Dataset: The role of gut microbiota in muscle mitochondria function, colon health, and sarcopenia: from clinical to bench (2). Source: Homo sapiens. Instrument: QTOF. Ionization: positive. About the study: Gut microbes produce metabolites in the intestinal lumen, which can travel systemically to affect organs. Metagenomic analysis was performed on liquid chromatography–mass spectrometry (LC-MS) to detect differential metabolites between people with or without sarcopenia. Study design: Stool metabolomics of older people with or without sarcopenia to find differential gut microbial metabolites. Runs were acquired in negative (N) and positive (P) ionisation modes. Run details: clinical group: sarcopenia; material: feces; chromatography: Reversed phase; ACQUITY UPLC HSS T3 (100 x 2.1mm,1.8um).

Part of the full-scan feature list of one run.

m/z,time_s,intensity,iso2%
179.147,50,1.8e4,-
131.118,50,1.8e4,-
114.092,50,1.1e4,-
162.112,50,7.4e3,-
363.069,50,7.1e3,-
160.097,50,5.3e3,-
246.181,50,3.8e3,-
365.083,50,3.1e3,-
381.079,50,3.0e3,-
116.071,50,2.2e3,-
70.065,50,2.2e3,-
94.065,50,1.5e3,-
148.097,50,1.4e3,-
154.098,50,2.6e4,-
141.066,50,2.5e4,-
132.102,50,1.8e4,-
123.055,50,1.4e4,-
138.055,50,1.2e4,-
95.061,50,9.2e3,-
160.134,50,9.0e3,-
144.102,50,8.5e3,-
100.076,50,5.6e3,-
155.082,50,5.0e3,-
81.045,50,4.3e3,-
112.087,50,3.3e3,-
101.060,50,2.3e3,-
87.044,50,1.8e3,-
137.071,50,1.4e3,-
157.097,50,1.3e3,-
497.125,50,1.3e3,-
230.187,51,1.9e5,-
145.134,51,5.6e4,-
72.081,51,2.4e4,-
187.180,51,1.9e4,-
118.086,51,1.7e4,-
128.107,51,1.3e4,-
203.140,51,2.2e3,-
130.087,51,2.2e4,-
168.113,51,1.1e4,-
245.150,51,9.8e3,-
84.081,51,8.2e3,-
288.191,51,5.0e3,-
258.181,51,4.9e3,-
262.129,51,3.3e3,-
229.155,51,2.5e3,-
241.155,51,1.9e3,-
220.119,52,1.8e3,-
317.063,52,8.0e3,-
345.058,52,3.3e3,-
319.099,52,3.0e3,-
319.079,52,2.5e3,-
203.087,53,6.0e3,-
170.057,53,1.9e3,-
129.138,53,1.3e3,-
239.026,53,1.6e4,18
161.012,53,5.0e3,15
121.501,53,1.4e3,-
145.170,54,2.2e5,-
255.004,54,5.1e4,5
86.097,54,4.9e4,-
176.989,54,3.0e4,3
90.007,54,2.9e3,-
129.013,54,2.4e3,-
258.994,54,1.8e3,-
188.176,54,3.0e4,-
171.149,54,1.7e3,-
82.495,54,1.4e3,-
104.108,55,1.6e4,-
202.191,55,7.8e3,-
287.244,56,5.1e3,-
246.181,56,1.6e4,-
165.131,57,1.6e4,-
146.118,57,1.4e4,-
97.995,57,1.2e4,-
137.002,57,4.5e3,-
101.004,57,4.1e3,-
159.149,57,3.8e3,-
90.483,57,3.6e3,-
257.978,57,2.2e3,-
100.076,58,5.2e3,-
131.118,58,1.2e5,-
114.092,58,5.8e4,-
72.081,58,2.2e4,-
118.086,58,7.8e3,-
101.060,58,4.3e3,-
301.259,58,1.4e3,-
132.102,59,4.7e3,-
105.982,59,1.6e3,-
144.988,59,1.5e3,-
154.098,59,2.4e5,-
95.061,59,4.7e4,-
141.066,59,3.1e4,-
112.087,59,2.0e4,-
123.055,59,1.7e4,-
160.134,59,5.8e3,-
81.045,59,5.7e3,-
136.087,59,3.6e3,-
58.988,59,3.0e3,-
63.999,59,2.8e3,-
79.022,60,4.3e5,3
251.975,60,8.9e3,5
265.111,60,5.5e3,-
122.072,60,4.1e3,-
192.962,60,3.8e3,-
83.061,60,1.5e3,-
329.988,60,1.4e3,-
146.154,60,1.7e3,-
179.147,61,3.7e4,-
132.114,61,3.0e3,-
70.066,61,2.2e3,-
117.055,61,1.5e3,-
155.082,62,2.9e3,-
145.134,62,2.0e5,-
128.107,62,4.5e4,-
99.092,62,1.6e3,-
72.081,63,1.2e4,-
176.165,63,1.5e3,-
167.115,63,1.3e3,-
158.118,63,2.0e3,-
168.114,64,6.0e4,-
187.181,64,3.9e4,-
139.050,65,2.2e3,-
230.187,66,3.4e5,-
100.076,66,6.4e3,-
173.165,66,2.1e3,-
150.058,67,8.1e3,-
133.032,67,3.3e3,-
104.053,67,2.7e3,-
219.134,67,2.4e3,-
200.176,67,1.7e3,-
170.081,67,1.7e3,-
248.149,67,1.6e3,-
136.062,67,2.1e4,-
124.040,67,2.0e4,-
182.082,67,1.5e4,-
137.046,67,1.4e4,-
136.075,67,7.0e3,-
165.055,67,5.2e3,-
116.071,67,4.6e3,-
164.074,67,2.8e3,-
262.128,67,2.7e3,-
241.155,67,2.4e3,-
160.134,67,2.2e3,-
282.120,67,1.9e3,-
204.134,67,1.9e3,-
345.057,67,1.5e3,-
246.181,67,1.3e3,-
145.134,68,8.1e4,-
288.192,68,1.0e4,-
123.044,68,1.9e3,-
329.084,68,1.9e3,-
70.066,68,1.4e3,-
128.107,68,1.7e4,-
162.059,68,1.1e4,4
258.181,68,5.9e3,-
69.070,68,3.7e3,-
116.053,68,1.4e3,-
220.120,69,1.6e4,-
251.974,69,3.1e3,-
301.089,69,2.2e3,-
342.155,69,1.9e3,-
247.129,70,1.6e3,-
244.202,70,1.3e3,-
153.035,70,1.8e4,-
125.040,70,6.4e3,-
165.131,70,5.9e3,-
97.045,70,3.8e3,-
170.061,70,3.0e3,-
274.013,70,2.3e3,-
118.086,70,1.5e3,-
259.049,71,2.2e3,-
143.070,71,1.6e3,-
125.060,71,1.4e3,-
159.150,71,4.2e5,-
142.123,71,2.6e4,-
103.123,71,2.4e3,-
86.097,72,2.4e5,-
132.102,72,1.8e5,-
230.103,72,5.1e3,-
270.095,72,2.4e3,-
230.070,72,3.1e3,-
187.155,73,4.5e3,-
285.094,73,2.0e3,-
229.155,74,4.5e3,-
142.098,74,3.1e3,-
166.073,75,2.2e4,-
161.007,75,3.1e3,-
346.197,75,2.1e3,-
156.980,75,1.4e3,-
382.149,76,2.3e3,-
324.144,76,2.0e3,-
107.049,77,1.9e3,-
168.104,77,1.5e3,-
185.997,77,1.3e3,-
189.043,77,5.8e3,-
121.065,78,9.5e3,-
138.092,78,1.5e3,-
152.057,79,1.4e3,-
203.139,79,1.3e3,-
185.092,79,3.3e3,-
